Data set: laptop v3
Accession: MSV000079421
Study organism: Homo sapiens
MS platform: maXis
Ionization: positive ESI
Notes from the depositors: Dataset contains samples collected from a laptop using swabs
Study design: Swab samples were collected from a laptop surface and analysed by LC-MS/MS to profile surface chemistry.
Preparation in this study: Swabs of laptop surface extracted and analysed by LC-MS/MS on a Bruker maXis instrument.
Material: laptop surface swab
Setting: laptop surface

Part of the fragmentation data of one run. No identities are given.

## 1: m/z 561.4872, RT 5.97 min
over 50%: 149.1354,277.1689,559.3561,359.2246,195.1377,227.1311,119.0845,419.2415,113.0624,293.2043,345.2031,561.4823,159.0867,335.2912.

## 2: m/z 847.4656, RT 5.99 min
10 to 50%: 591.2281,685.4061,423.2767,125.0984,531.2585,845.4980,319.1949,509.3783,227.1279,347.1014,497.3048,534.3162,844.5290. over 50%: 847.4672.

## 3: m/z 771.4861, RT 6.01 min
up to 10%: 287.1498,559.3050,383.2037,461.3244,183.1038,768.5161,769.4396,491.3181,495.3358,507.2758,233.1173,767.4395,657.3862. over 50%: 771.4861.

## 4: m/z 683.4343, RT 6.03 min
up to 10%: 597.3204,681.4249,184.0734,680.4291,243.1234,598.3323,403.2488,125.0938,199.0940,155.0668,159.1169,171.0592,392.2062. over 50%: 683.4346.

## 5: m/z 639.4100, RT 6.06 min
up to 10%: 553.2977,199.0941,637.3817,561.3958,171.0626,125.0027,156.0743,366.1367,637.4183,287.1502,301.1382. 10 to 50%: 184.0728,365.1363. over 50%: 639.4074.

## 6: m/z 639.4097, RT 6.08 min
up to 10%: 637.4103,199.0936,553.2964,562.4011,607.8702,125.0017,554.3020,185.0717,111.0406,171.0946. 10 to 50%: 184.0733,365.1346,561.3934. over 50%: 639.4056.

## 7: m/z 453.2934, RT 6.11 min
up to 10%: 451.2971,177.1138,199.0309,450.2885,303.2349,289.2208,169.0420,213.0145,166.0896,293.1706,247.8667,437.2968,139.1098. over 50%: 453.2928.

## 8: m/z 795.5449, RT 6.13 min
up to 10%: 793.5203,239.1385,793.4728,496.2766,379.1418,437.2971,499.2598,319.2203,351.2232,485.2900,792.4490,502.3669,598.3338. over 50%: 795.5452.

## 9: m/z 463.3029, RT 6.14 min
up to 10%: 199.0905,95.0834,127.0350,460.2861,186.0823,135.1190,377.1931,144.0740,173.0523,372.6725,461.3380,93.0737,155.0719. over 50%: 463.3025.

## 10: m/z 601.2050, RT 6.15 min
up to 10%: 105.0348,382.0995,261.1086,599.3691,480.1705,409.1649,158.1027,307.2408,329.2054,319.2209. 10 to 50%: 233.0797,381.0964,479.1666. over 50%: 601.2047.

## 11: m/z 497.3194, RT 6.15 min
up to 10%: 495.3152,494.3017,209.1348,135.0774,459.2761,193.1253,361.2792,121.1006,218.1562,495.4249,494.3567,495.2112,422.2918. over 50%: 497.3189.

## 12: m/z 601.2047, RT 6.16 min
up to 10%: 382.0937,234.0790,480.1629,319.2247,157.0273,105.0331,421.1267,251.2353,149.0586,599.3630. 10 to 50%: 233.0773,381.0977,479.1679. over 50%: 601.2039.

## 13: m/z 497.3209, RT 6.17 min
up to 10%: 495.3361,495.2959,423.2682,356.2887,151.1100,199.1433,313.2715,227.1295,494.2873,153.0899,480.3876,209.1158,125.0932. over 50%: 497.3203.

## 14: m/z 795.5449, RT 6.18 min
up to 10%: 793.4803,501.2647,241.1247,489.3243,105.0676,151.1069,184.0747,493.2940,361.1546,436.2750,792.4104,437.2849,791.5248. over 50%: 795.5439.

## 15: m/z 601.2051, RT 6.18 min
up to 10%: 599.3565,319.2258,480.1685,234.0821,261.0997,105.0298,231.0600,598.3762,121.0626. 10 to 50%: 233.0781,381.0930,479.1679,382.0961. over 50%: 601.2054.

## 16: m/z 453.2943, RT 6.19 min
up to 10%: 450.2925,451.2940,450.3362,450.0376,224.1440,291.2328,397.3456,439.7033,249.1863,290.2936,154.0458,267.1755,305.1943. over 50%: 453.2939.

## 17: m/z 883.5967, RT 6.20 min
up to 10%: 881.5834,881.5378,308.1857,302.1104,879.5285,289.1800,341.2033,752.5092,587.3513,563.3622,583.3570,121.0736,261.1609. over 50%: 883.5970.

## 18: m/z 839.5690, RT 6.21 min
up to 10%: 227.1271,184.0732,837.5309,837.4845,385.2173,836.4904,245.1378,837.5119,277.1821,407.2764,497.3794,421.2212,510.3730. over 50%: 839.5695.

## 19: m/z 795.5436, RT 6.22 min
up to 10%: 793.4598,792.4601,793.5162,457.2757,163.1452,149.1346,155.0908,792.5182,135.1158,497.3459. over 50%: 795.5437.

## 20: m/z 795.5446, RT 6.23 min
up to 10%: 793.4797,793.5265,351.2175,792.4593,437.2862,159.1150,255.1354,249.1487,792.5309,107.0847,147.9544,480.2562,705.4355. over 50%: 795.5450.

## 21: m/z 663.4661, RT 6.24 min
up to 10%: 661.4168,365.1346,367.2798,661.4956,145.1057,184.0724,363.2938,47.0487,275.1973,541.8550,660.9218,163.1453,630.3675. over 50%: 663.4647.

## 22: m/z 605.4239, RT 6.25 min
up to 10%: 319.2308,321.2382,107.0827,307.1560,265.1394,121.0386,603.3760,388.2325,584.3538,123.1281,109.1035,209.1144,303.1621. over 50%: 605.4238.

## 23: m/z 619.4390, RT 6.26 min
up to 10%: 321.2384,320.2246,199.1493,319.2232,137.0930,173.0912,616.4269,617.4317,248.1295,275.1042,333.2014,307.1879,313.2399. over 50%: 619.4388.

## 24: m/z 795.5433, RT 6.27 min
up to 10%: 793.4682,793.5081,227.1269,325.1659,623.3421,123.1125,291.1905,791.4575,519.3213,195.0985,481.3478,141.0820,359.2215. over 50%: 795.5425.

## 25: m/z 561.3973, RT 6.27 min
up to 10%: 559.3231,159.1181,329.1944,319.2281,261.1050,321.2632,267.1591,321.2383,253.1855,558.3293,91.0510,506.4048. 10 to 50%: 547.3624. over 50%: 561.3969.

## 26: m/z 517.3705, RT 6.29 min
up to 10%: 515.3666,457.2120,259.0026,343.1992,182.0952,474.2957,171.1087,101.0613,301.2538,217.1848,174.0659,335.2291,514.3249. over 50%: 517.3710.

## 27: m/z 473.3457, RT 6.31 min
up to 10%: 471.3275,119.0842,471.3037,145.1031,403.0526,116.0378,112.0414,173.0967,175.0697,167.1034,184.9914,245.1568,153.8313. over 50%: 473.3453.

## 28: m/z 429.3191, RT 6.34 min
up to 10%: 312.2696,137.0931,167.0920,89.0828,169.0497,183.0734,209.1274,252.2658,143.0910,154.0878,271.2212. 10 to 50%: 133.1051,171.1140. over 50%: 429.3177.

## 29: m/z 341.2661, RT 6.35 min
up to 10%: 277.0849,175.0274,185.1319. 10 to 50%: 163.0751,193.9577,106.0367,158.1024,140.9923,171.0099,227.0590,339.0006,143.0849,217.7478. over 50%: 341.2679.

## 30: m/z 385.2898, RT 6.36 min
up to 10%: 158.0849,243.0718,137.0977,91.0539,110.0610,209.1891,368.1293,183.0733,244.1177,325.1947,111.0416,167.0784,187.1450. over 50%: 385.2917.

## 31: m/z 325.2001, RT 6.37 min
up to 10%: 142.0356,270.0501,271.0903,150.1028,107.0549,146.8222,228.1902,149.0740,218.1590. 10 to 50%: 269.1303,99.0702,203.1506,145.0997. over 50%: 325.2001.

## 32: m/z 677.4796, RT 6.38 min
up to 10%: 184.0708,376.2464,675.4180,375.2487,409.1736,326.2086,365.1465,621.2225,493.3245,276.2021,337.0942,376.2906. 10 to 50%: 325.1981. over 50%: 677.4798.

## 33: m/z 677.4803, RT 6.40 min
up to 10%: 184.0778,674.4178,376.2499,409.1707,675.4386,662.4504,353.1707,151.1082,193.1168,352.2572,337.1398,279.1493,153.1296. over 50%: 677.4800.

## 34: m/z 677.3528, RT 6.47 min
up to 10%: 119.0843,153.0899,561.3320,519.3420,311.2575,160.1295. 10 to 50%: 557.4051,184.0723,675.4144,675.4419,125.0983,151.0326,558.4011. over 50%: 677.3516.

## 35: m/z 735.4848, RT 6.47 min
up to 10%: 439.2982,281.1384,191.1003. 10 to 50%: 355.2825,733.4712,184.0718,384.2078,245.1352,267.1258,149.1384,171.1025,731.4639,471.2915. over 50%: 735.4865.

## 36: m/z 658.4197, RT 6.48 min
10 to 50%: 227.1290,311.2576,642.4580,639.4172,656.4461,261.1121,318.1826,167.1060,656.4053,363.2465,369.2232,155.1060,575.3947. over 50%: 658.4181.

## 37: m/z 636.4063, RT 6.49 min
up to 10%: 455.3777,167.1087,318.1759,223.1280,313.2662. 10 to 50%: 633.4345,633.3224,634.3231,634.4274,311.2561,321.2405,319.2280,337.1051. over 50%: 636.4111.

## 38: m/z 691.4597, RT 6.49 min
up to 10%: 417.2209,305.2051,379.1728,105.0685,195.1006,505.2933,184.0746,209.1233,109.1016. 10 to 50%: 689.4432,463.2604,689.3675,171.1052. over 50%: 691.4586.

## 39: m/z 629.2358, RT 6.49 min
10 to 50%: 261.1090,410.1267,409.1221,627.3907,507.1946,175.1145,163.0783,311.2632,119.0864,109.1016,183.1220,317.1700,333.1696. over 50%: 629.2338.

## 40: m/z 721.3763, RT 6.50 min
up to 10%: 565.3887,433.2578,319.1526,407.2394,602.4260. 10 to 50%: 601.4315,719.4255,719.4763,719.4622,718.4636,173.1334,125.0633,184.0722. over 50%: 721.3774.

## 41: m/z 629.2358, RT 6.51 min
10 to 50%: 261.1089,409.1255,317.1755,262.1123,627.4061,311.2569,105.0318,507.1967,592.3764,592.8693,199.1508,449.1541,627.3665. over 50%: 629.2356.

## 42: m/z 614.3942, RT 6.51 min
up to 10%: 611.3462,611.3919,612.4110,612.3640,593.4031,233.1523,410.3673,421.3361,355.2740,373.2408,311.2593,365.1458. 10 to 50%: 325.2055. over 50%: 614.3938.

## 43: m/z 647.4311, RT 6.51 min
up to 10%: 529.3552,107.0858,441.3432,419.2290,335.1822,439.3537,190.1303,644.3958,644.3629,645.5208. 10 to 50%: 645.4250,184.0700,614.4008. over 50%: 647.4305.

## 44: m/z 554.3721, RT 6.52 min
up to 10%: 535.3776,285.1791,137.0988,495.3487,552.4427,311.2523,151.1205,464.2766,98.0988,145.8913,236.1588. 10 to 50%: 551.3436,552.3445. over 50%: 554.3693.

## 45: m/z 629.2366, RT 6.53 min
up to 10%: 627.4302,287.0911,333.1699,508.2007,291.1512,388.2471,449.1492. 10 to 50%: 409.1252,507.1953,262.1133,410.1319,627.3987. over 50%: 629.2393,261.1106.

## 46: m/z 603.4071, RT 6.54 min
up to 10%: 163.0733,105.0334,261.1446,351.2415,279.1683,241.2035,308.1931,110.0321,232.0982,282.1468. 10 to 50%: 570.3681,601.3869,375.2019. over 50%: 603.4059.

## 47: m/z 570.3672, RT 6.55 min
up to 10%: 568.3765,123.1152,273.1765,181.1151,314.2638,330.2464,321.2386,163.0747,244.0627,197.1255,255.2060,154.1055. 10 to 50%: 567.3691. over 50%: 570.3670.

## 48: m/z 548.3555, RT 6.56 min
up to 10%: 546.3875,511.3366,505.2664,531.3603,311.2600,509.3780,161.1076,125.0984,217.1510,97.0991,163.1068. 10 to 50%: 545.3564,546.3484. over 50%: 548.3552.

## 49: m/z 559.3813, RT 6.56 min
up to 10%: 171.1015,311.2548,331.1638,377.2179,233.0861,93.9738,206.1694,161.0495,280.1695,113.1304,311.2804,156.1115. 10 to 50%: 557.3653. over 50%: 559.3812.

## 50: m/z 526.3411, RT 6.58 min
up to 10%: 524.3381,451.2977,159.1144,507.3857,524.4120,247.1255,315.1439,179.0786,469.2835,491.3759,267.1368,453.2792,253.1164. over 50%: 526.3406.

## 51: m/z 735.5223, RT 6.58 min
up to 10%: 733.4857,733.4521,151.1123,167.1035,732.4321,193.1163,391.2119,563.3716,732.4719,291.2018,365.1409,381.1928,447.2875. over 50%: 735.5217.

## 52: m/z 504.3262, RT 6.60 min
up to 10%: 501.3692,293.2066,233.1151,502.3331,131.0849,485.3344,319.2278,345.6963,496.5543,291.2494,273.1834,387.2528,133.1082. over 50%: 504.3261.

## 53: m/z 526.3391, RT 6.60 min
up to 10%: 524.3398,523.3480,523.3623,245.1423,227.1276,225.1092,311.2352,383.3301,471.3461,371.2563,193.1219,310.1572,177.1576. over 50%: 526.3400.

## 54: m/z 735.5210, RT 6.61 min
up to 10%: 733.4431,547.3573,419.2436,674.4108,248.1355,355.2777,459.2510,561.3534,526.3260,491.3398,435.1960,226.1128,387.2230. over 50%: 735.5210.

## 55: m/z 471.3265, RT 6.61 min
up to 10%: 134.0966,169.0967,191.1237,183.9863,413.2959,131.0833,155.0914,185.0072,407.2984,437.3333. 10 to 50%: 119.0873,169.0468. over 50%: 471.3264,469.3123.

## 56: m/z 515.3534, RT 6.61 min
up to 10%: 199.1398,267.1502,439.2823,497.3672,339.1591,109.1033,258.7431,385.3440. 10 to 50%: 455.3107,287.1471,456.3154,311.2304. over 50%: 513.3467,515.3584.

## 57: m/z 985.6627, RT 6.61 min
up to 10%: 209.1342,427.2000,983.5557,171.1030,517.3461,223.0922,464.3268,982.5806,983.5932,467.3022,671.4395,246.9685,597.3791. over 50%: 985.6641.

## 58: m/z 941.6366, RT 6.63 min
up to 10%: 937.5991,467.3037,471.2252,334.1774,937.5542,217.0878,939.5648,477.3212,615.4121,938.5607,445.2535,351.2188,523.3606. over 50%: 941.6377.

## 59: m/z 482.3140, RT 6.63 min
up to 10%: 480.3320,137.0944,187.1412,427.2071,197.0753,467.3560,210.2083,161.1356,199.1034,101.0612,111.0765,155.1136. 10 to 50%: 479.2995. over 50%: 482.3135.

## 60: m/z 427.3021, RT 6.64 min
10 to 50%: 425.2843,119.0932,252.7267,149.1320,171.1189,172.0541,209.0336,110.9766,133.0647,372.4183,77.0422,121.0975,140.9945. over 50%: 427.3022.

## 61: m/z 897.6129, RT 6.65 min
up to 10%: 895.5642,187.0763,355.2679,109.0641,360.2101,479.3346,478.3254,893.5720,895.0385,233.1143,481.3181,879.5422,894.5353. over 50%: 897.6136.

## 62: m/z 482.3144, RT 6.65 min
up to 10%: 479.3377,147.1167,232.1392,261.1129,423.2974,441.3231,133.1062,144.0787,289.1836,480.3026,361.2412,326.2599. 10 to 50%: 480.3434. over 50%: 482.3152.

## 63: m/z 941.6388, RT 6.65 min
up to 10%: 939.5853,427.2108,467.1947,939.5775,311.2235,525.3613,938.5865,273.1766,938.5313,269.1132,319.2021,703.4409,473.2774. over 50%: 941.6347.

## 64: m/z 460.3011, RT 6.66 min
up to 10%: 457.3032,458.3184,109.0994,445.2921,213.1099,223.2074,133.1040,230.2203,457.2748,275.1654,380.4631,380.8162,200.1293. over 50%: 460.3017.

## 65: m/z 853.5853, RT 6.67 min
up to 10%: 851.5395,850.5128,851.4804,851.5779,369.2707,461.2685,365.1211,417.2214,664.4580,109.0993,296.1877,811.5069,429.2833. over 50%: 853.5839.

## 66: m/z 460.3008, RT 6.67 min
up to 10%: 157.0819,458.3461,231.1282,457.3423,457.3942,458.7352,458.3092,173.1017,457.3120,153.1289,229.9324,147.1643,259.2041. over 50%: 460.3012.

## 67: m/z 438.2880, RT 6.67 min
up to 10%: 435.3060,436.3069,133.1030,142.9422,422.3604,435.3656,155.0988,163.1476,419.3033,87.0505,203.1078,371.2979,399.4034. over 50%: 438.2868.

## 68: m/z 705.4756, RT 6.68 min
up to 10%: 702.4828,521.3271,105.0716,365.1446,519.3251,702.4380,179.1048,434.3322,407.2144,613.2748,311.2545. 10 to 50%: 703.4510,107.0815. over 50%: 705.4738.

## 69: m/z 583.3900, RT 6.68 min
up to 10%: 415.3240,336.1944,261.1093,567.3504,233.0851,445.3124,211.8925,159.0840,175.1419,287.1308. 10 to 50%: 581.4011,581.3705,580.3843. over 50%: 583.3915.

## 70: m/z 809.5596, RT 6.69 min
up to 10%: 184.0738,807.5049,806.5510,465.3214,467.3446,651.4316,517.2823,806.4559,703.5109,121.0363,806.5141,806.5357,304.3541. over 50%: 809.5585.

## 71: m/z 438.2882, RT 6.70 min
up to 10%: 169.0522,417.3448,315.1751,189.1661,241.1503,187.0715,193.1719,148.1164,157.0854. 10 to 50%: 436.3064,173.1332,435.3028,415.3364. over 50%: 438.2880.

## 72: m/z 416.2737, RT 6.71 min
up to 10%: 119.0858,122.0580,175.1484,233.1581,408.3269,261.1736. 10 to 50%: 397.3001,161.0918,414.3069,365.3190,383.3294,111.0452,121.1195. over 50%: 416.2757.

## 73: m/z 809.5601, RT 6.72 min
up to 10%: 807.5299,184.0734,147.1196,806.5154,365.1320,436.3327,806.5723,145.0966,522.3568,542.2673,191.1049,467.2892,357.2198. over 50%: 809.5588.

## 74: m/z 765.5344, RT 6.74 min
up to 10%: 465.3408,763.4874,227.1218,762.4888,140.1082,251.1362,763.5093,421.2317,113.0962,166.9875,268.1531,109.0681,200.0840. over 50%: 765.5333.

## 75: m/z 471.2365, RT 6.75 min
up to 10%: 275.1980,263.1537,238.1520,333.8542,131.0880,136.0867,191.1239,454.3394,95.0852,331.1094,284.1935. 10 to 50%: 142.9392,145.0971. over 50%: 471.2365.

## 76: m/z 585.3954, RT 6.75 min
10 to 50%: 583.8944,317.1700,124.0410,113.1215,206.1658,318.1697,529.3669,213.1275,296.1741,159.1192,177.0801,231.2037. over 50%: 583.3907,585.3916.

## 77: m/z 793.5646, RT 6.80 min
up to 10%: 465.3316,791.5038,163.1147,790.4980,467.2959,369.2105,466.3269,737.4550,331.2067,223.1001,463.3091,184.0717,353.1934. over 50%: 793.5656.

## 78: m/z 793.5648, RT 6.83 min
up to 10%: 437.2870,436.3132,430.3020,515.2646,791.5043,433.1500,430.2678,789.5391,789.5034,184.0738,431.2877. 10 to 50%: 435.3063,429.2910. over 50%: 793.5632.

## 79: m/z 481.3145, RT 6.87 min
10 to 50%: 479.3515,149.0910,169.0484,313.2744,177.1094,194.0825,109.0517,197.0245,91.0568,461.3306,183.1245,273.0813,153.0922. over 50%: 481.3136.

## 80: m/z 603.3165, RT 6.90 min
up to 10%: 484.3639,142.9391,499.3602,523.3619,601.3816,283.1140,600.4504,483.5218,524.3653,151.0350,239.0888,195.0628. 10 to 50%: 483.3659. over 50%: 603.3156.

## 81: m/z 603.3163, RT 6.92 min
up to 10%: 195.0635,599.4426,523.3560,565.3614,391.2722,142.9368,505.3424,237.0809,311.1971. 10 to 50%: 601.4524,600.4523,601.4153,483.3650. over 50%: 603.3141.

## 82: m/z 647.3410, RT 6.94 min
up to 10%: 528.3924,142.9373,532.3644,375.2216,523.3522,543.3924,291.1944,612.4043,195.0656,332.1489,346.2589. 10 to 50%: 527.3889,645.4244. over 50%: 647.3409.

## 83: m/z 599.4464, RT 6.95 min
up to 10%: 416.7603,515.3403,96.8951. 10 to 50%: 597.3857,365.1253,427.3448,133.1016,123.0906,450.2698,279.1610,223.1508,250.1478,348.2936. over 50%: 599.4471.

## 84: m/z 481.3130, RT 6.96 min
up to 10%: 158.1048,222.1091,248.1388,268.2620,463.3361,229.1010,244.3009,293.2275. 10 to 50%: 479.3423,407.3148,140.1082,411.0959,149.1394. over 50%: 481.3167.

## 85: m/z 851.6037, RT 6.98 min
up to 10%: 849.5498,849.5851,780.4302,392.2914,507.2454,849.5021,509.3359,427.2454,543.3287,201.1315,175.1166,435.3353,508.3661. over 50%: 851.6049.

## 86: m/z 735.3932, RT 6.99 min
up to 10%: 616.4458,731.4732,239.0866,193.0750,349.1818,436.2941,732.4249,350.2379,732.4786,689.4488,243.1193. 10 to 50%: 615.4448,733.4730. over 50%: 735.3862.

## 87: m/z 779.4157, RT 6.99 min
up to 10%: 775.5132,239.0548,313.2167,223.0880,274.7361,287.1888,721.4852. 10 to 50%: 659.4680,777.4993,660.4671,309.1284,155.1037,236.1246. over 50%: 779.4167.

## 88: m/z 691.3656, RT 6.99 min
up to 10%: 392.2609,572.4389,523.3513,381.1646. 10 to 50%: 689.4561,571.4163,688.4450,688.4833,391.2484,529.4008,629.4138,381.1939,617.4100. over 50%: 691.3652.

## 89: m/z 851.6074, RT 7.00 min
up to 10%: 849.5544,848.5758,276.1225,193.0863,351.2214,184.0722,249.1499,521.3232,195.1031,511.3213,409.2356,595.3393,593.2994. over 50%: 851.6063.

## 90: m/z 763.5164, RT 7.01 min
up to 10%: 761.4913,759.4877,760.4995,279.1841,702.6071,138.0983,507.2658,184.0727,379.1606,418.2825,349.1586,293.0920,719.5452. over 50%: 763.5171.

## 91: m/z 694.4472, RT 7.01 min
up to 10%: 692.3651,365.1475,690.9223,314.2756,690.4531,657.9419,401.2203. 10 to 50%: 691.4434,692.4770,349.2708,692.4355,691.3664,692.4527. over 50%: 694.4472.
